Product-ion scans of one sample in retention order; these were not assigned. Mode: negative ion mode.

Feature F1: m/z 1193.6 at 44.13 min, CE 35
strong (above 20% of base peak): [1149.4]
weak (below 20%): [1147.4]

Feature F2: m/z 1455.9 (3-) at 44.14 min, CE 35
strong (above 20% of base peak): [1413.0 / 1416.0 / 1416.8 / 1417.7 / 1421.7 / 1422.6 / 1423.5 / 1426.7 / 1427.8 / 1428.7 / 1429.6 / 1432.6 / 1433.6 / 1434.6]

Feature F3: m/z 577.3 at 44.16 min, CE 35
strong (above 20% of base peak): [533.2]
weak (below 20%): [271.2 / 534.3]

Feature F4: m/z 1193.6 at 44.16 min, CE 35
strong (above 20% of base peak): [1149.4]
weak (below 20%): [1147.3]

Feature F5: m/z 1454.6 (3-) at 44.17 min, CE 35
strong (above 20% of base peak): [1416.0 / 1416.7 / 1419.3 / 1422.2 / 1422.9 / 1423.7 / 1426.0 / 1426.9 / 1427.9 / 1428.9 / 1432.2 / 1433.4 / 1434.4 / 1437.6]

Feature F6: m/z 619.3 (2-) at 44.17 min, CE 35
strong (above 20% of base peak): [574.3 / 597.0]
weak (below 20%): [271.2 / 457.3 / 496.8 / 498.3 / 515.2 / 550.9 / 571.4 / 572.5 / 573.5 / 575.2 / 596.0 / 601.3]

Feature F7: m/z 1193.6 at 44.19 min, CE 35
strong (above 20% of base peak): [1149.4]
weak (below 20%): [1147.4 / 1148.8]

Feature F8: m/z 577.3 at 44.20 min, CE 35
strong (above 20% of base peak): [533.2]
weak (below 20%): [271.0 / 534.2]

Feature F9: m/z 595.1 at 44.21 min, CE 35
strong (above 20% of base peak): [271.0 / 323.1]
weak (below 20%): [272.0 / 324.1 / 433.2 / 526.9 / 549.1]

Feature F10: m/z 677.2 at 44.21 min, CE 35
strong (above 20% of base peak): [515.0 / 516.0]
weak (below 20%): [271.0 / 497.0 / 555.1 / 631.1]

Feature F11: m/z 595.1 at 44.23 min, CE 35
strong (above 20% of base peak): [271.0 / 323.0]
weak (below 20%): [272.1 / 324.2 / 548.9]

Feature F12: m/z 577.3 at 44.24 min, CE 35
strong (above 20% of base peak): [533.2]
weak (below 20%): [271.1 / 475.0 / 534.3]

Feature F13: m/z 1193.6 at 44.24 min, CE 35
strong (above 20% of base peak): [1149.4]
weak (below 20%): [1146.8 / 1147.5]

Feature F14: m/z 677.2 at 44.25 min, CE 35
strong (above 20% of base peak): [515.0 / 516.0]
weak (below 20%): [271.1 / 497.0 / 555.1 / 595.0]

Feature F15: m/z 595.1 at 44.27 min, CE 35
strong (above 20% of base peak): [271.0 / 323.0]
weak (below 20%): [272.1 / 324.1]

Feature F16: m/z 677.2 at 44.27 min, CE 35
strong (above 20% of base peak): [515.0 / 516.0]
weak (below 20%): [271.1 / 497.0 / 555.1 / 556.1 / 595.0 / 631.0]

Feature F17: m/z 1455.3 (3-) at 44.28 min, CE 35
strong (above 20% of base peak): [1413.0 / 1416.6 / 1417.4 / 1419.3 / 1422.0 / 1422.8 / 1426.9 / 1427.7 / 1428.4 / 1429.2 / 1431.9 / 1433.1 / 1434.0 / 1435.0]

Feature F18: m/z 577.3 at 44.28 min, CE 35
strong (above 20% of base peak): [533.2]
weak (below 20%): [271.0 / 272.1 / 475.1 / 534.2 / 553.8]

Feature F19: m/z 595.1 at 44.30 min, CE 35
strong (above 20% of base peak): [271.0]
weak (below 20%): [272.0 / 323.0]

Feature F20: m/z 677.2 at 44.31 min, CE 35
strong (above 20% of base peak): [514.9 / 516.0 / 555.0]
weak (below 20%): [271.2 / 282.9 / 497.0 / 556.1 / 595.1 / 596.0 / 608.9 / 630.9 / 633.4 / 658.0 / 659.2]

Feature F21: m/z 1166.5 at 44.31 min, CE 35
strong (above 20% of base peak): [1005.8 / 1120.2 / 1121.4]
weak (below 20%): [859.1 / 1004.4 / 1007.0 / 1043.5 / 1077.6 / 1079.4 / 1119.1 / 1123.5 / 1146.4 / 1148.4 / 1149.4]

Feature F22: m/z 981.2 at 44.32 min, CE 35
strong (above 20% of base peak): [934.0 / 935.2 / 936.2 / 937.2 / 962.3 / 964.3]
weak (below 20%): [772.1 / 903.4 / 904.4 / 910.6 / 933.2 / 949.9 / 959.7 / 963.4]

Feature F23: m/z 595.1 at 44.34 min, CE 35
strong (above 20% of base peak): [271.0 / 323.0]
weak (below 20%): [272.0 / 324.1 / 433.1]

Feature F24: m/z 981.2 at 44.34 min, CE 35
strong (above 20% of base peak): [918.2 / 933.6 / 935.1 / 937.2]
weak (below 20%): [678.8 / 707.2 / 773.2 / 819.2 / 824.4 / 936.2 / 938.1 / 957.4 / 962.3 / 963.5]

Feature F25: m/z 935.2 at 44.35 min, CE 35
strong (above 20% of base peak): [501.1 / 543.1 / 584.9 / 662.9]
weak (below 20%): [271.1 / 415.1 / 433.0 / 502.1 / 627.0 / 644.9 / 726.1 / 888.7 / 889.7 / 891.1]

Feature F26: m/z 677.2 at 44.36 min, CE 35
strong (above 20% of base peak): [515.0 / 555.0 / 556.0]
weak (below 20%): [271.1 / 283.1 / 404.0 / 497.0 / 516.1 / 557.0 / 594.9 / 596.0 / 617.2 / 629.9 / 631.0]

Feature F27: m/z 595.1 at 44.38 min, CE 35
strong (above 20% of base peak): [271.0 / 323.1]
weak (below 20%): [272.1 / 324.2]

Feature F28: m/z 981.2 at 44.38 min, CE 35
strong (above 20% of base peak): [933.1 / 935.2 / 936.3 / 937.1 / 962.2 / 963.4]
weak (below 20%): [760.1 / 818.9 / 859.4 / 920.9 / 934.0 / 941.3 / 943.5 / 961.0]

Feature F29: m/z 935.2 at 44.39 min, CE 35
strong (above 20% of base peak): [500.9 / 543.0 / 645.0 / 662.9]
weak (below 20%): [271.0 / 433.1 / 475.0 / 502.0 / 585.0 / 627.0 / 664.1 / 726.0 / 889.3 / 891.2]

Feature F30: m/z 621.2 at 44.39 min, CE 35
strong (above 20% of base peak): [323.1]
weak (below 20%): [220.9 / 271.1 / 297.1 / 324.1 / 459.1 / 552.5 / 569.7 / 573.4 / 574.4 / 575.1 / 577.1 / 597.4 / 598.3]

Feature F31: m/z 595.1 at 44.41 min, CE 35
strong (above 20% of base peak): [271.0 / 323.0]
weak (below 20%): [272.0 / 324.1]

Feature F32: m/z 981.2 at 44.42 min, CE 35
strong (above 20% of base peak): [933.1 / 934.5 / 935.5 / 936.3 / 937.2 / 959.4 / 962.1 / 963.2 / 964.1]
weak (below 20%): [859.3 / 903.3 / 946.0 / 949.1 / 961.1]

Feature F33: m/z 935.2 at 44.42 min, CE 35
strong (above 20% of base peak): [271.0 / 501.0 / 543.1 / 645.0 / 662.9]
weak (below 20%): [391.0 / 433.1 / 475.1 / 585.0 / 626.9 / 726.0 / 886.9 / 889.0 / 891.2]

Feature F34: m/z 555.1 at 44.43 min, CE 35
strong (above 20% of base peak): [309.0 / 511.0 / 512.0 / 536.9]
weak (below 20%): [310.0 / 311.0 / 365.0 / 433.1 / 458.9 / 477.1 / 493.0 / 508.9 / 510.1 / 538.0]

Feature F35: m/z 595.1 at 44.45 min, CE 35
strong (above 20% of base peak): [271.0 / 323.0]
weak (below 20%): [272.0 / 324.0]

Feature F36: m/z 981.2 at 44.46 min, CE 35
strong (above 20% of base peak): [707.1 / 893.2 / 934.0 / 935.3 / 936.3 / 937.2 / 962.2 / 963.5]
weak (below 20%): [306.0 / 933.1 / 944.3 / 954.1 / 958.2 / 959.1]

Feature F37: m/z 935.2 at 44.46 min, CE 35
strong (above 20% of base peak): [271.1 / 501.0 / 543.1 / 644.9 / 663.1]
weak (below 20%): [433.0 / 475.1 / 585.0 / 627.0 / 662.4 / 725.9 / 887.0 / 889.3 / 891.2]

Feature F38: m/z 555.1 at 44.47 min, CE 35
strong (above 20% of base peak): [309.0 / 310.1 / 511.0 / 512.1 / 537.0 / 538.1]
weak (below 20%): [190.0 / 311.1 / 365.1 / 433.1 / 459.0 / 477.0 / 493.0 / 509.1]

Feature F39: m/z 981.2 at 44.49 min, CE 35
strong (above 20% of base peak): [706.9 / 933.0 / 935.1 / 936.2 / 937.2 / 962.2 / 963.3]
weak (below 20%): [893.2 / 917.0 / 937.9 / 943.4 / 956.4 / 957.6 / 964.4]

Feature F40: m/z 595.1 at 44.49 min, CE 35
strong (above 20% of base peak): [271.0 / 323.0]
weak (below 20%): [272.1 / 324.1 / 433.1 / 524.7 / 526.8 / 548.6]

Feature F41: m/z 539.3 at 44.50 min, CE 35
strong (above 20% of base peak): [495.0]

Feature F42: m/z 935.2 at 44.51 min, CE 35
strong (above 20% of base peak): [501.1 / 543.0 / 644.9 / 663.0]
weak (below 20%): [271.1 / 433.0 / 502.0 / 585.1 / 627.0 / 726.1 / 886.9 / 887.8 / 889.1 / 891.3]

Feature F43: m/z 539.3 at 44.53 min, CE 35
strong (above 20% of base peak): [495.1]

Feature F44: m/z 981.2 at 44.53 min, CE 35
strong (above 20% of base peak): [933.1 / 935.2 / 936.4 / 937.1 / 962.1]
weak (below 20%): [887.8 / 911.3 / 918.4 / 920.4 / 948.4 / 949.3 / 958.1 / 962.9 / 964.3]

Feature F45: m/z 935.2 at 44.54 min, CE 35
strong (above 20% of base peak): [271.1 / 501.1 / 543.1 / 663.0]
weak (below 20%): [433.0 / 585.0 / 644.8 / 726.1 / 727.1 / 886.9 / 887.8 / 889.0 / 890.2 / 891.1]

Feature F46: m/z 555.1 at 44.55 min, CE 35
strong (above 20% of base peak): [309.0 / 310.1 / 511.0 / 512.1 / 536.9 / 538.2]
weak (below 20%): [311.1 / 323.3 / 365.1 / 433.1 / 438.1 / 477.1 / 493.1 / 509.0]

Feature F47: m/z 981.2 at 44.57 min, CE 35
strong (above 20% of base peak): [933.4 / 934.3 / 935.1 / 936.5 / 937.3 / 961.0 / 962.3 / 963.1]
weak (below 20%): [887.8 / 901.2 / 903.4 / 917.3 / 930.3 / 945.4]

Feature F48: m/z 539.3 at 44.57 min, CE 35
strong (above 20% of base peak): [495.1]
weak (below 20%): [491.9]

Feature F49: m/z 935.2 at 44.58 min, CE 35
strong (above 20% of base peak): [271.0 / 500.9 / 662.9]
weak (below 20%): [432.9 / 474.9 / 543.1 / 585.0 / 627.1 / 645.1 / 663.9 / 887.0 / 888.0 / 889.2 / 891.3]

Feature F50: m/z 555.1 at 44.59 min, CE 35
strong (above 20% of base peak): [309.0 / 510.9 / 536.9 / 538.3]
weak (below 20%): [241.2 / 310.0 / 323.2 / 433.0 / 459.0 / 477.1 / 486.1 / 508.1 / 509.0 / 512.0]

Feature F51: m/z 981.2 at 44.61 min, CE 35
strong (above 20% of base peak): [934.2 / 935.2 / 935.9 / 937.2 / 962.1 / 964.3]
weak (below 20%): [691.2 / 817.1 / 819.5 / 911.7 / 919.5 / 933.2 / 946.4 / 963.2]

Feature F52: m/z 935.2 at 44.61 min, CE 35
strong (above 20% of base peak): [271.0 / 501.0 / 543.0 / 662.9]
weak (below 20%): [415.2 / 433.0 / 475.0 / 502.1 / 585.0 / 627.2 / 644.9 / 726.0 / 727.2 / 891.1]

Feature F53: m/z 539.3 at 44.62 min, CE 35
strong (above 20% of base peak): [495.0]
weak (below 20%): [470.9 / 492.3 / 493.3]

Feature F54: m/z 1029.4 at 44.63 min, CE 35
strong (above 20% of base peak): [661.2 / 985.1]
weak (below 20%): [322.8 / 340.9 / 619.4 / 643.3 / 823.1 / 865.1 / 966.9 / 983.2]

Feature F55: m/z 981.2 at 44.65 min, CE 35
strong (above 20% of base peak): [933.7 / 935.1 / 936.2 / 937.3 / 962.2 / 963.2]
weak (below 20%): [769.6 / 855.5 / 886.5 / 903.2 / 932.4 / 938.4 / 959.0 / 964.0]

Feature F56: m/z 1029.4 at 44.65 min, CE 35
strong (above 20% of base peak): [661.3 / 985.1]
weak (below 20%): [340.8 / 619.3 / 643.2 / 822.9 / 865.0 / 966.4 / 967.0]

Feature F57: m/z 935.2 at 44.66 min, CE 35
strong (above 20% of base peak): [271.1 / 501.0 / 543.1 / 663.0]
weak (below 20%): [391.0 / 415.1 / 433.0 / 475.0 / 502.2 / 585.0 / 627.1 / 645.0 / 886.9 / 891.3]

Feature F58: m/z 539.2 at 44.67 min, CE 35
strong (above 20% of base peak): [495.1]
weak (below 20%): [377.0 / 471.8 / 491.8 / 492.7 / 494.0 / 496.2 / 516.4 / 520.0 / 521.2]

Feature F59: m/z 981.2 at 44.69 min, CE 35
strong (above 20% of base peak): [933.5 / 935.1 / 935.9 / 937.4 / 962.1 / 963.2]
weak (below 20%): [772.5 / 816.7 / 819.5 / 893.3 / 902.0 / 936.8 / 947.7 / 959.3]

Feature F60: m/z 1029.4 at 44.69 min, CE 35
strong (above 20% of base peak): [661.3 / 985.1]
weak (below 20%): [619.3 / 643.3 / 822.9 / 865.1 / 966.9 / 983.4]

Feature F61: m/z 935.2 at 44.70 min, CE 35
strong (above 20% of base peak): [271.0 / 501.1 / 543.1 / 645.0 / 663.0]
weak (below 20%): [313.1 / 415.1 / 433.1 / 475.1 / 502.0 / 585.1 / 627.1 / 725.9 / 891.0]

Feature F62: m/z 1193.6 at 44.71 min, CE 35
strong (above 20% of base peak): [1148.8 / 1149.4]
weak (below 20%): [1147.2 / 1150.5]

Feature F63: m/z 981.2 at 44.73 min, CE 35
strong (above 20% of base peak): [935.2 / 937.2 / 962.2]
weak (below 20%): [544.9 / 817.1 / 886.4 / 901.3 / 902.1 / 930.0 / 932.8 / 933.9 / 936.2 / 949.4 / 963.1]

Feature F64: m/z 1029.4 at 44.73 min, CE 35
strong (above 20% of base peak): [661.3 / 985.1]
weak (below 20%): [619.3 / 643.1 / 702.9 / 822.5 / 823.1 / 865.0 / 966.9]

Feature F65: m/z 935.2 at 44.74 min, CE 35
strong (above 20% of base peak): [501.0 / 543.1 / 644.9 / 663.0]
weak (below 20%): [271.1 / 391.1 / 433.0 / 475.1 / 483.0 / 501.9 / 585.0 / 627.0 / 663.9 / 889.2]

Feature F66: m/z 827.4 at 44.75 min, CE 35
strong (above 20% of base peak): [619.3 / 767.3 / 780.9 / 782.7 / 794.2]
weak (below 20%): [663.1 / 744.4 / 757.6 / 766.3 / 779.4 / 781.6 / 783.5 / 793.2 / 805.1]

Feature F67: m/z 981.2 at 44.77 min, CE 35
strong (above 20% of base peak): [935.2 / 937.3 / 962.2 / 963.2]
weak (below 20%): [707.3 / 886.4 / 929.9 / 932.9 / 933.7 / 934.5 / 936.4 / 947.0 / 947.9 / 961.6]

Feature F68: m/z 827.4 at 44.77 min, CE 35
strong (above 20% of base peak): [705.4 / 767.5 / 780.3 / 781.0 / 782.1 / 793.4 / 803.5 / 805.4 / 808.9]
weak (below 20%): [741.7 / 758.7 / 783.0 / 807.6 / 809.6]

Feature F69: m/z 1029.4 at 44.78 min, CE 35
strong (above 20% of base peak): [661.3 / 985.1]
weak (below 20%): [619.2 / 643.1 / 781.1 / 805.1 / 822.9 / 864.8 / 942.1 / 952.5 / 967.1 / 982.0 / 983.2 / 984.5]

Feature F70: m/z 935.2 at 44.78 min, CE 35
strong (above 20% of base peak): [501.0 / 543.0 / 662.9]
weak (below 20%): [271.0 / 433.0 / 502.0 / 517.1 / 585.1 / 627.0 / 645.1 / 663.9 / 726.1 / 889.2 / 891.2]

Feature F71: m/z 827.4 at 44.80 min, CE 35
strong (above 20% of base peak): [619.4 / 779.6 / 781.0 / 783.3 / 805.2 / 808.3]
weak (below 20%): [741.8 / 743.0 / 758.9 / 765.7 / 767.4 / 769.1 / 780.4 / 809.6]

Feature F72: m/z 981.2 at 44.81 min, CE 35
strong (above 20% of base peak): [934.1 / 935.2 / 936.2 / 937.3 / 962.2 / 963.2]
weak (below 20%): [709.2 / 771.2 / 805.2 / 818.0 / 930.0 / 933.0 / 938.3 / 964.3]

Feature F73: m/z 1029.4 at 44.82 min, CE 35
strong (above 20% of base peak): [661.2 / 984.6 / 985.3]
weak (below 20%): [340.9 / 619.1 / 822.7 / 865.0 / 866.5 / 909.2 / 966.9 / 982.3 / 983.2 / 992.0 / 1009.3]

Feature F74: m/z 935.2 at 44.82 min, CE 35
strong (above 20% of base peak): [433.2 / 501.1 / 662.9 / 889.3 / 891.2]
weak (below 20%): [271.1 / 475.1 / 502.1 / 543.1 / 585.0 / 645.0 / 727.2 / 728.0 / 888.2]

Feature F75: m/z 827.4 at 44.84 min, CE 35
strong (above 20% of base peak): [766.1 / 767.2 / 780.2 / 781.0 / 782.0 / 783.1]
weak (below 20%): [693.5 / 722.9 / 758.9 / 769.8 / 777.3 / 803.6 / 805.3 / 807.5]

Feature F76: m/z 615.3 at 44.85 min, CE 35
strong (above 20% of base peak): [571.2]
weak (below 20%): [271.2 / 305.9 / 567.8 / 572.2]

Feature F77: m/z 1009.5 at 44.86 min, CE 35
strong (above 20% of base peak): [963.2]
weak (below 20%): [965.2]

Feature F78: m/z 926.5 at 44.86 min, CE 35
strong (above 20% of base peak): [797.3 / 908.4 / 909.3]
weak (below 20%): [272.1 / 653.3 / 764.2 / 798.3 / 839.0 / 879.2 / 880.1 / 881.1 / 882.2 / 903.4 / 907.7]

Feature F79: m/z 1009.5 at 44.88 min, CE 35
strong (above 20% of base peak): [963.2]

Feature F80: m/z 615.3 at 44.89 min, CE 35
strong (above 20% of base peak): [571.2]
weak (below 20%): [306.0 / 572.1]

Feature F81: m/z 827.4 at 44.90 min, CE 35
strong (above 20% of base peak): [619.6 / 690.7 / 758.7 / 767.5 / 779.4 / 780.2 / 781.2 / 782.6 / 783.4 / 803.8 / 805.4 / 808.2]
weak (below 20%): [778.6 / 810.6]

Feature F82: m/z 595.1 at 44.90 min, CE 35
strong (above 20% of base peak): [271.0 / 323.1]
weak (below 20%): [221.0 / 272.1 / 324.2 / 433.1 / 449.1 / 501.0 / 502.1]

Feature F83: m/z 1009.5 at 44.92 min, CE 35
strong (above 20% of base peak): [963.2]

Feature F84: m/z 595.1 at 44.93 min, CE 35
strong (above 20% of base peak): [271.1 / 323.1]
weak (below 20%): [177.1 / 221.1 / 272.1 / 324.1 / 449.0 / 501.0]

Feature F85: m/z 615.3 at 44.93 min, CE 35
strong (above 20% of base peak): [571.1]
weak (below 20%): [306.0 / 572.1]

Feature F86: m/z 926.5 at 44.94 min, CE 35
strong (above 20% of base peak): [797.3 / 908.4 / 909.3]
weak (below 20%): [272.1 / 287.1 / 491.2 / 653.2 / 798.4 / 804.5 / 879.0 / 879.8 / 880.8 / 903.1 / 907.7]

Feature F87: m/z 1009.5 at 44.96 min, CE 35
strong (above 20% of base peak): [963.3]

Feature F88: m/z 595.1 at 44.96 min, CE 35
strong (above 20% of base peak): [271.0 / 323.0]
weak (below 20%): [221.1 / 272.0 / 324.1 / 449.0 / 501.0 / 502.0]

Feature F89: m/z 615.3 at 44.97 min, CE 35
strong (above 20% of base peak): [571.1]
weak (below 20%): [306.0 / 572.1]

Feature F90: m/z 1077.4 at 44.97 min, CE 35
strong (above 20% of base peak): [1031.0]
weak (below 20%): [963.3]

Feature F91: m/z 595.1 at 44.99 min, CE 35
strong (above 20% of base peak): [270.9 / 323.0]
weak (below 20%): [177.1 / 179.1 / 221.1 / 271.9 / 324.0 / 449.1 / 501.0 / 502.1]

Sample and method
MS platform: Thermo Scientific LTQ FT
